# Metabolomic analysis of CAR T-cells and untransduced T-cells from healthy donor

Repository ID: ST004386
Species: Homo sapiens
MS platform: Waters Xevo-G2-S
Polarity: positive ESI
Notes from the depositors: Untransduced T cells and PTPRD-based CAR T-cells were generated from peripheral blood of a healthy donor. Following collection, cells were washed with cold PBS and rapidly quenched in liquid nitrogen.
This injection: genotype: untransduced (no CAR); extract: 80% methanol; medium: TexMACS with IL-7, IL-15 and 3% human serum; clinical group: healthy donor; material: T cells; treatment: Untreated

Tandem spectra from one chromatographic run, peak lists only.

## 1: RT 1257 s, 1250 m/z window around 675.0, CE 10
mass: 55.9 56.9 69.0 72.9 81.9 85.0 97.0 98.0 99.0 100.9 114.0 116.0 123.0 125.0 128.9 129.0 132.9 136.1 142.0 156.9 172.9 173.9 201.1 201.9 217.9 233.9 246.9 279.1
Int.: 22 14 9 56 8 30 58 100 16 13 47 8 14 10 12 19 8 33 23 8 28 9 15 12 9 8 11 16

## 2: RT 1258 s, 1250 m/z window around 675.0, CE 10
mass: 55.9 56.9 69.0 72.9 81.9 85.0 97.0 98.0 99.0 100.9 114.0 116.0 123.0 125.0 128.9 129.0 132.9 136.1 142.0 151.9 172.9 173.9 201.1 201.9 217.9 233.9 246.9 279.1
Int.: 23 14 9 56 9 31 62 100 15 13 46 8 14 11 12 19 9 34 24 9 28 10 16 11 9 8 11 19

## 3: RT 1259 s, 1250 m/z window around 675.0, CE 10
mass: 55.9 56.9 69.0 72.9 81.9 85.0 97.0 98.0 99.0 100.9 114.0 121.0 123.0 125.0 128.9 129.0 132.9 136.1 142.0 151.9 156.9 172.9 173.9 201.1 201.9 217.9 246.9 279.1
Int.: 23 14 9 59 9 34 66 100 17 14 47 9 15 12 12 21 9 35 23 9 9 28 10 18 10 10 10 21

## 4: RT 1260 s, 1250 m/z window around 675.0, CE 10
mass: 55.9 56.9 69.0 72.9 81.9 85.0 97.0 98.0 99.0 100.9 114.0 121.0 123.0 125.0 128.9 129.0 132.9 136.1 142.0 151.9 172.9 173.9 201.1 201.9 217.9 233.9 246.9 279.1
Int.: 24 15 10 60 8 34 67 100 16 13 49 8 15 12 12 22 10 37 22 11 26 9 19 10 10 8 9 21

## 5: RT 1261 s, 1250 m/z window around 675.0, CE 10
mass: 55.9 56.9 69.0 72.9 85.0 97.0 98.0 99.0 100.9 114.0 121.0 123.0 125.0 128.9 129.0 132.9 133.9 136.1 142.0 151.9 172.9 173.9 201.1 217.9 233.9 246.9 279.1 355.8
Int.: 25 14 10 60 37 70 100 17 13 49 10 14 13 11 22 11 9 37 22 12 25 10 21 10 8 9 23 9

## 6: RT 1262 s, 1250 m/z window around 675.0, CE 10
mass: 55.9 56.9 69.0 72.9 85.0 97.0 98.0 99.0 100.9 101.9 114.0 121.0 123.0 125.0 128.9 129.0 132.9 133.9 136.1 142.0 151.9 156.9 172.9 173.9 201.1 217.9 246.9 279.1
Int.: 27 15 10 64 41 79 100 18 14 9 48 13 16 13 12 23 12 10 41 24 14 9 26 10 23 10 9 27

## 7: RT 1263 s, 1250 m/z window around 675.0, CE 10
mass: 55.9 56.9 69.0 72.9 85.0 97.0 98.0 99.0 100.9 114.0 115.0 121.0 123.0 125.0 128.9 129.0 132.9 133.9 136.1 142.0 151.9 172.9 173.9 201.1 209.9 233.9 279.1 355.8
Int.: 27 14 9 64 43 82 100 17 15 50 9 13 15 14 11 23 14 12 41 23 16 24 10 24 10 9 29 9

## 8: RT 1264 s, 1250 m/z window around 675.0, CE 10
mass: 55.9 56.9 69.0 72.9 85.0 97.0 98.0 99.0 100.9 101.9 114.0 121.0 123.0 125.0 128.9 129.0 132.9 133.9 136.1 142.0 151.9 172.9 173.9 198.9 201.1 209.9 279.1 355.8
Int.: 28 15 9 67 46 84 100 18 15 10 50 15 16 15 12 27 15 14 43 25 16 25 10 9 27 11 32 10

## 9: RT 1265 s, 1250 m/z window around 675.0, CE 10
mass: 55.9 56.9 72.9 85.0 97.0 98.0 99.0 100.9 101.9 107.0 114.0 121.0 123.0 123.0 125.0 128.9 129.0 132.9 133.9 136.1 139.0 142.0 151.9 172.9 198.9 201.1 209.9 279.1
Int.: 29 14 66 48 87 100 18 16 11 10 52 16 11 15 17 11 28 17 14 43 11 24 20 23 11 29 13 31

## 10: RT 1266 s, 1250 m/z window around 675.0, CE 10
mass: 55.9 56.9 72.9 85.0 97.0 98.0 99.0 100.9 107.0 114.0 121.0 123.0 123.0 125.0 128.9 129.0 132.9 133.9 136.1 141.0 142.0 151.9 172.9 198.9 201.1 209.9 279.1 355.8
Int.: 29 14 66 50 88 100 19 15 12 49 17 15 15 17 11 28 18 15 46 10 24 21 23 12 29 16 32 10

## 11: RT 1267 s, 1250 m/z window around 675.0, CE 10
mass: 55.9 56.9 72.9 85.0 97.0 98.0 99.0 100.9 101.9 107.0 114.0 121.0 123.0 123.0 125.0 128.9 129.0 132.9 133.9 136.1 141.0 142.0 151.9 172.9 198.9 201.1 209.9 279.1
Int.: 31 14 69 53 92 100 18 15 10 11 50 20 13 15 18 11 30 21 17 48 10 24 23 23 12 34 17 37

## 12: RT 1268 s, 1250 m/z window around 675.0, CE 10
mass: 55.9 56.9 72.9 85.0 97.0 98.0 99.0 100.9 101.9 107.0 114.0 121.0 123.0 123.0 125.0 128.9 129.0 132.9 133.9 136.1 142.0 151.9 172.9 198.9 201.1 209.9 279.1 355.8
Int.: 31 15 72 57 97 100 19 15 12 13 53 23 17 14 18 11 30 21 20 50 25 24 23 16 37 21 39 11

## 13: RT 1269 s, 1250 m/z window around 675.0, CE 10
mass: 55.9 56.9 72.9 85.0 97.0 98.0 99.0 100.9 107.0 114.0 121.0 123.0 123.0 125.0 127.0 129.0 132.9 133.9 136.1 141.0 142.0 151.9 172.9 198.9 201.1 209.9 279.1 355.8
Int.: 33 14 72 60 100 97 20 16 13 51 24 18 16 19 12 31 23 21 50 13 24 28 23 16 40 26 43 12

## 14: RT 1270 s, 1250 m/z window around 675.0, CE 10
mass: 55.9 56.9 72.9 85.0 97.0 98.0 99.0 100.9 101.9 104.0 107.0 114.0 121.0 123.0 123.0 125.0 129.0 132.9 133.9 136.1 141.0 142.0 151.9 172.9 198.9 201.1 209.9 279.1
Int.: 32 14 69 60 100 97 20 16 12 12 14 50 22 22 16 19 31 24 22 47 13 25 29 21 17 38 26 43

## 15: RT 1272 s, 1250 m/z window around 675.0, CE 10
mass: 55.9 56.9 72.9 85.0 97.0 98.0 99.0 100.9 101.9 107.0 114.0 121.0 123.0 123.0 125.0 129.0 132.9 133.9 136.1 141.0 142.0 151.9 172.9 180.9 198.9 201.1 209.9 279.1
Int.: 33 14 70 60 100 95 18 16 13 13 47 26 22 15 21 30 26 22 48 14 22 32 20 12 18 41 30 50

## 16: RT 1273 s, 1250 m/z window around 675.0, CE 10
mass: 55.9 56.9 72.9 85.0 97.0 98.0 99.0 100.9 101.9 107.0 114.0 121.0 123.0 123.0 125.0 129.0 132.9 133.9 136.1 141.0 142.0 151.9 172.9 198.9 201.1 209.9 250.9 279.1
Int.: 32 13 66 60 100 88 18 17 13 15 45 29 23 14 21 31 28 24 48 16 22 31 20 20 43 31 13 49

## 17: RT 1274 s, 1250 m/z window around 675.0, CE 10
mass: 55.9 56.9 72.9 85.0 97.0 98.0 99.0 100.9 107.0 114.0 121.0 123.0 123.0 125.0 129.0 132.9 133.9 136.1 141.0 142.0 149.9 151.9 172.9 180.9 198.9 201.1 209.9 279.1
Int.: 32 14 65 63 100 88 17 15 16 45 29 24 14 20 32 28 25 48 16 21 14 34 20 14 20 41 34 50

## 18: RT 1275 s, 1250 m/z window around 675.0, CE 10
mass: 55.9 72.9 85.0 97.0 98.0 99.0 100.9 107.0 114.0 121.0 123.0 125.0 129.0 132.9 133.9 136.1 139.0 141.0 142.0 149.9 151.9 172.9 180.9 198.9 201.1 209.9 250.9 279.1
Int.: 31 64 63 100 84 17 17 14 42 28 27 21 31 29 24 48 15 17 19 14 33 18 14 21 41 34 15 47

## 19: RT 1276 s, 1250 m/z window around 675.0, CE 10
mass: 55.9 72.9 85.0 97.0 98.0 99.0 100.9 101.9 107.0 114.0 121.0 123.0 125.0 129.0 132.9 133.9 136.1 141.0 142.0 149.9 151.9 172.9 180.9 198.9 201.1 209.9 250.9 279.1
Int.: 30 62 63 100 86 16 16 13 14 42 30 34 22 32 29 27 46 18 22 15 35 18 17 22 44 37 14 52

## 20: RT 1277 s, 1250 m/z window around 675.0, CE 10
mass: 55.9 72.9 85.0 97.0 98.0 99.0 100.9 107.0 114.0 121.0 123.0 123.0 125.0 129.0 132.9 133.9 136.1 141.0 142.0 149.9 151.9 172.9 180.9 198.9 201.1 209.9 250.9 279.1
Int.: 31 61 66 100 79 15 15 15 40 32 30 14 21 30 32 29 46 18 21 16 37 17 16 24 46 42 15 53

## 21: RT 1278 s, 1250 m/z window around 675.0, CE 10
mass: 55.9 72.9 85.0 97.0 98.0 99.0 100.9 107.0 114.0 121.0 123.0 125.0 129.0 132.9 133.9 136.1 141.0 142.0 149.9 151.9 172.9 180.9 198.9 201.1 209.9 249.9 250.9 279.1
Int.: 32 62 66 100 78 18 15 16 41 34 36 22 30 36 28 48 19 21 17 37 18 18 23 49 47 14 18 55

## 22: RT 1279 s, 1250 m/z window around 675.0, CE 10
mass: 55.9 72.9 85.0 97.0 98.0 99.0 100.9 107.0 114.0 121.0 123.0 125.0 129.0 132.9 133.9 136.1 139.0 141.0 142.0 149.9 151.9 172.9 180.9 198.9 201.1 209.9 250.9 279.1
Int.: 32 61 67 100 78 17 14 16 39 36 34 21 28 35 32 48 15 19 20 18 37 17 16 25 48 46 17 54

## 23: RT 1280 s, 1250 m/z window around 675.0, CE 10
mass: 55.9 72.9 85.0 97.0 98.0 99.0 100.9 107.0 114.0 121.0 123.0 123.0 125.0 129.0 132.9 133.9 136.1 141.0 142.0 149.9 151.9 172.9 180.9 198.9 201.1 209.9 250.9 279.1
Int.: 30 59 67 100 73 15 15 17 39 34 33 14 20 29 34 34 46 20 19 17 37 15 19 26 47 47 16 57

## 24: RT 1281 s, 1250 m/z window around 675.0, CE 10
mass: 55.9 72.9 85.0 97.0 98.0 99.0 100.9 107.0 114.0 121.0 123.0 125.0 129.0 132.9 133.9 136.1 139.0 141.0 142.0 149.9 151.9 172.9 180.9 198.9 201.1 209.9 250.9 279.1
Int.: 32 59 72 100 77 16 15 18 40 35 38 21 31 38 33 51 15 22 21 20 41 15 19 26 51 48 20 58

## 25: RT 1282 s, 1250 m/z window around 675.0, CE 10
mass: 55.9 72.9 85.0 97.0 98.0 99.0 100.9 107.0 114.0 121.0 123.0 125.0 129.0 132.9 133.9 136.1 139.0 141.0 142.0 149.9 151.9 180.9 195.9 198.9 201.1 209.9 250.9 279.1
Int.: 30 58 71 100 73 16 15 16 35 39 38 22 28 37 34 48 15 23 21 19 41 18 17 29 51 50 19 60

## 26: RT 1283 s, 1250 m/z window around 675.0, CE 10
mass: 55.9 72.9 85.0 97.0 98.0 99.0 107.0 114.0 121.0 123.0 125.0 129.0 132.9 133.9 136.1 141.0 142.0 149.9 151.9 172.9 180.9 195.9 198.9 201.1 209.9 249.9 250.9 279.1
Int.: 32 60 74 100 75 17 18 38 40 41 22 30 38 34 52 25 20 21 40 15 21 17 30 51 54 16 19 63

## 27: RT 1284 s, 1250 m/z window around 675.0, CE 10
mass: 55.9 72.9 85.0 97.0 98.0 99.0 100.9 107.0 114.0 121.0 123.0 125.0 129.0 132.9 133.9 136.1 139.0 141.0 142.0 149.9 151.9 180.9 195.9 198.9 201.1 209.9 250.9 279.1
Int.: 34 59 76 100 77 16 15 18 38 41 39 23 31 40 34 50 16 23 19 21 42 21 16 33 56 51 20 65

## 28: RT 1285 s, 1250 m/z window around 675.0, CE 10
mass: 55.9 72.9 85.0 97.0 98.0 99.0 107.0 114.0 121.0 123.0 125.0 129.0 132.9 133.9 136.1 139.0 141.0 142.0 149.9 151.9 180.9 195.9 198.9 201.1 209.9 249.9 250.9 279.1
Int.: 30 56 75 100 78 15 17 34 40 44 21 32 41 34 53 17 25 19 21 46 21 19 29 55 55 17 21 61

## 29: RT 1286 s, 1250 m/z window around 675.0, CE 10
mass: 55.9 72.9 85.0 97.0 98.0 99.0 100.9 107.0 114.0 121.0 123.0 125.0 129.0 132.9 133.9 136.1 139.0 141.0 142.0 149.9 151.9 180.9 195.9 198.9 201.1 209.9 250.9 279.1
Int.: 29 52 73 100 74 16 16 17 34 40 44 22 29 40 34 51 16 25 20 19 44 19 17 30 56 56 19 61

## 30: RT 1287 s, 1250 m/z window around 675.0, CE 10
mass: 55.9 72.9 85.0 97.0 98.0 99.0 100.9 104.0 107.0 114.0 121.0 123.0 125.0 129.0 132.9 133.9 136.1 141.0 142.0 149.9 151.9 180.9 195.9 198.9 201.1 209.9 250.9 279.1
Int.: 30 52 75 100 72 17 16 16 18 33 43 42 22 28 40 35 51 26 20 22 46 22 19 30 57 56 20 63

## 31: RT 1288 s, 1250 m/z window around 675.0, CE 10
mass: 55.9 72.9 85.0 97.0 98.0 99.0 107.0 114.0 121.0 123.0 125.0 129.0 132.9 133.9 136.1 139.0 141.0 142.0 149.9 151.9 180.9 195.9 198.9 201.1 209.9 250.9 279.1 280.1
Int.: 30 53 77 100 73 15 19 34 43 43 22 28 44 38 49 17 27 18 23 45 25 20 32 58 57 23 66 15

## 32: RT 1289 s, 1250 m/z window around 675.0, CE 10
mass: 55.9 72.9 85.0 97.0 98.0 99.0 100.9 107.0 114.0 121.0 123.0 125.0 129.0 132.9 133.9 136.1 141.0 142.0 149.9 151.9 180.9 195.9 198.9 201.1 209.9 249.9 250.9 279.1
Int.: 29 52 77 100 76 16 15 18 30 44 45 22 30 42 38 52 27 19 21 44 24 21 31 57 57 15 20 65

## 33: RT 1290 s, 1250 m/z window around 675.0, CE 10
mass: 55.9 72.9 85.0 97.0 98.0 100.9 107.0 114.0 121.0 123.0 125.0 129.0 132.9 133.9 136.1 139.0 141.0 142.0 149.9 151.9 180.9 195.9 198.9 201.1 209.9 249.9 250.9 279.1
Int.: 32 54 87 100 75 16 19 34 46 50 23 30 47 39 52 17 28 19 24 48 24 22 35 61 65 17 23 66

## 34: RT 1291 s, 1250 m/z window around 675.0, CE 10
mass: 55.9 72.9 85.0 97.0 98.0 107.0 114.0 121.0 123.0 125.0 129.0 132.9 133.9 136.1 139.0 141.0 142.0 149.9 151.9 180.9 182.9 195.9 198.9 201.1 209.9 249.9 250.9 279.1
Int.: 31 51 85 100 74 20 30 45 49 26 30 43 40 52 17 29 19 22 47 23 16 21 35 60 64 16 21 71

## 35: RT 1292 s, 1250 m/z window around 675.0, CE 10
mass: 55.9 72.9 85.0 97.0 98.0 107.0 114.0 121.0 123.0 125.0 129.0 132.9 133.9 136.1 139.0 141.0 142.0 149.9 151.9 180.9 182.9 195.9 198.9 201.1 209.9 226.9 250.9 279.1
Int.: 30 48 82 100 70 19 28 44 47 24 27 41 39 52 19 27 17 22 46 23 16 19 33 59 57 16 20 68

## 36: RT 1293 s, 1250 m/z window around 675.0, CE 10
mass: 55.9 72.9 85.0 97.0 98.0 107.0 114.0 121.0 123.0 125.0 129.0 132.9 133.9 136.1 139.0 141.0 142.0 149.9 151.9 180.9 182.9 195.9 198.9 201.1 209.9 249.9 250.9 279.1
Int.: 31 50 83 100 76 23 30 45 51 23 29 44 40 53 19 30 19 21 46 25 16 20 36 63 58 18 21 72

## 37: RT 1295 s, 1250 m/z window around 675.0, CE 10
mass: 55.9 72.9 85.0 97.0 98.0 107.0 114.0 121.0 123.0 125.0 129.0 132.9 133.9 136.1 139.0 141.0 142.0 149.9 151.9 180.9 182.9 195.9 198.9 201.1 209.9 226.9 250.9 279.1
Int.: 29 48 85 100 70 19 29 47 47 24 31 42 37 54 17 28 19 23 45 24 17 21 36 64 59 16 22 76

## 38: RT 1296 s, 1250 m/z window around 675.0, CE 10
mass: 55.9 72.9 85.0 97.0 98.0 105.0 107.0 114.0 121.0 123.0 125.0 129.0 132.9 133.9 136.1 139.0 141.0 142.0 149.9 151.9 180.9 182.9 195.9 198.9 201.1 209.9 250.9 279.1
Int.: 31 50 94 100 76 18 21 30 48 53 26 31 47 40 50 19 30 19 24 49 27 17 21 39 65 63 23 78

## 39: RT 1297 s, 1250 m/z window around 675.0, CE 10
mass: 55.9 72.9 85.0 97.0 98.0 107.0 114.0 121.0 123.0 125.0 129.0 132.9 133.9 136.1 139.0 141.0 142.0 149.9 151.9 180.9 182.9 195.9 198.9 201.1 209.9 249.9 250.9 279.1
Int.: 33 52 97 100 76 22 30 53 55 27 29 51 42 60 20 33 20 24 52 29 21 21 40 73 66 19 27 83

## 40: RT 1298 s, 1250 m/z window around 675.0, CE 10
mass: 55.9 72.9 85.0 97.0 98.0 107.0 114.0 121.0 123.0 125.0 129.0 132.9 133.9 136.1 139.0 141.0 142.0 149.9 151.9 180.9 182.9 195.9 198.9 201.1 209.9 226.9 250.9 279.1
Int.: 32 50 96 100 74 23 27 47 51 26 29 43 42 52 17 32 20 23 47 27 18 23 38 69 64 18 22 76

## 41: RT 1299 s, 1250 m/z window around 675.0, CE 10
mass: 55.9 72.9 85.0 97.0 98.0 107.0 114.0 121.0 123.0 125.0 129.0 132.9 133.9 136.1 139.0 141.0 142.0 149.9 151.9 180.9 182.9 195.9 198.9 201.1 209.9 226.9 250.9 279.1
Int.: 31 51 93 100 72 21 30 52 55 26 28 49 40 58 19 31 19 24 50 28 20 22 39 72 65 18 22 77

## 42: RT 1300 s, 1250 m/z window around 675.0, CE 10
mass: 55.9 72.9 85.0 97.0 98.0 107.0 114.0 121.0 123.0 125.0 129.0 132.9 133.9 136.1 139.0 141.0 142.0 149.9 151.9 180.9 195.9 198.9 201.1 209.9 226.9 249.9 250.9 279.1
Int.: 32 48 92 100 67 25 28 51 57 26 28 44 38 53 19 33 18 22 46 29 22 39 69 62 19 18 25 79

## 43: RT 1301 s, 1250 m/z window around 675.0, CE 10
mass: 55.9 72.9 85.0 97.0 98.0 107.0 114.0 121.0 123.0 125.0 129.0 132.9 133.9 136.1 139.0 141.0 142.0 149.9 151.9 180.9 182.9 195.9 198.9 201.1 209.9 226.9 250.9 279.1
Int.: 31 48 97 100 71 24 26 52 63 29 30 47 41 54 18 34 21 22 51 26 19 21 41 71 67 18 26 81

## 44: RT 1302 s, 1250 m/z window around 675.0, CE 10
mass: 55.9 72.9 85.0 97.0 98.0 99.0 107.0 114.0 121.0 123.0 125.0 129.0 132.9 133.9 136.1 141.0 142.0 149.9 151.9 180.9 182.9 195.9 198.9 201.1 209.9 249.9 250.9 279.1
Int.: 32 48 95 100 70 18 24 27 52 58 27 29 44 43 52 33 20 24 49 29 20 22 41 69 65 18 22 85

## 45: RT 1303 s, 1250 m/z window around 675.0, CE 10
mass: 55.9 72.9 85.0 97.0 98.0 107.0 114.0 121.0 123.0 125.0 129.0 132.9 133.9 136.1 139.0 141.0 142.0 149.9 151.9 180.9 182.9 195.9 198.9 201.1 209.9 249.9 250.9 279.1
Int.: 30 46 100 100 70 24 26 52 56 29 26 47 39 54 23 34 19 22 49 27 21 23 42 71 67 18 23 82

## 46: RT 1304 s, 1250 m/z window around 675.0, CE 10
mass: 55.9 72.9 85.0 97.0 98.0 107.0 114.0 121.0 123.0 125.0 129.0 132.9 133.9 136.1 141.0 142.0 149.9 151.9 180.9 182.9 195.9 198.9 201.1 209.9 226.9 250.9 279.1 280.1
Int.: 31 47 100 96 72 23 26 56 61 26 26 48 39 52 35 21 23 50 29 22 23 44 78 72 19 26 85 19

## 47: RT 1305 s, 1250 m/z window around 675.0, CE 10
mass: 55.9 72.9 85.0 97.0 98.0 105.0 107.0 114.0 121.0 123.0 125.0 129.0 132.9 133.9 136.1 139.0 141.0 149.9 151.9 180.9 182.9 195.9 198.9 201.1 209.9 250.9 279.1 280.1
Int.: 32 42 100 91 64 18 25 24 55 58 27 25 43 41 51 20 32 24 46 29 18 21 40 73 66 22 83 18

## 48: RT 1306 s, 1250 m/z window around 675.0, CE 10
mass: 55.9 72.9 85.0 97.0 98.0 107.0 114.0 121.0 123.0 125.0 129.0 132.9 133.9 136.1 139.0 141.0 149.9 151.9 180.9 182.9 195.9 198.9 201.1 209.9 226.9 250.9 279.1 280.1
Int.: 31 42 100 92 68 26 27 59 58 29 27 45 40 54 21 35 23 45 29 20 23 40 72 66 18 24 85 19

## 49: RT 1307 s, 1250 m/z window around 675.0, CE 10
mass: 55.9 72.9 85.0 97.0 98.0 105.0 107.0 114.0 121.0 123.0 125.0 129.0 132.9 133.9 136.1 139.0 141.0 142.0 149.9 151.9 180.9 182.9 195.9 198.9 201.1 209.9 250.9 279.1
Int.: 31 46 100 96 70 20 30 27 51 58 28 26 46 39 53 21 35 18 22 54 30 21 21 46 80 67 24 89

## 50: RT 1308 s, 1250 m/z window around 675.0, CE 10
mass: 55.9 72.9 85.0 97.0 98.0 107.0 114.0 121.0 123.0 125.0 129.0 132.9 133.9 136.1 139.0 141.0 142.0 149.9 151.9 180.9 182.9 195.9 198.9 201.1 209.9 226.9 250.9 279.1
Int.: 28 45 100 97 71 24 23 54 57 27 24 43 41 52 20 33 19 22 48 30 21 22 38 71 68 19 23 84

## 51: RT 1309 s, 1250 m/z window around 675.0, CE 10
mass: 55.9 72.9 85.0 97.0 98.0 107.0 114.0 121.0 123.0 125.0 129.0 132.9 133.9 136.1 139.0 141.0 149.9 151.9 180.9 182.9 195.9 198.9 201.1 209.9 226.9 249.9 250.9 279.1
Int.: 27 44 100 92 68 27 24 54 60 30 27 43 40 50 21 36 23 47 29 23 20 42 78 68 18 18 25 88
